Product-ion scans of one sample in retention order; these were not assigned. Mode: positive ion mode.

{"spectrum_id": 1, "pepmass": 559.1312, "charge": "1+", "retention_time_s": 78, "peakList": [[559.1311, 100], [401.3201, 7], [377.9958, 6], [148.0847, 6], [145.0475, 5]]}

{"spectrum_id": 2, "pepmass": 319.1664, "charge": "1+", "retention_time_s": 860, "peakList": [[319.1668, 100], [254.8943, 17], [272.9032, 13], [198.9040, 8], [228.9144, 6], [226.8982, 6], [295.8840, 5], [242.8830, 4], [84.9600, 4], [180.8937, 4], [216.9152, 3], [272.8557, 3], [90.9767, 3], [295.9136, 3], [250.0827, 3], [249.8792, 2], [183.1999, 2], [80.0646, 2]]}

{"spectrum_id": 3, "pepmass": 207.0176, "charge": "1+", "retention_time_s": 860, "peakList": [[115.9642, 100], [189.1142, 28], [133.9748, 17], [184.0021, 8], [165.9907, 8], [165.1144, 8], [190.0984, 7], [165.0777, 5], [156.9909, 4], [154.9442, 4], [116.9719, 4], [166.0984, 4], [184.8311, 3], [148.0865, 3], [102.0524, 3]]}

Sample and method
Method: laboratory 1
Run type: blank
Dataset: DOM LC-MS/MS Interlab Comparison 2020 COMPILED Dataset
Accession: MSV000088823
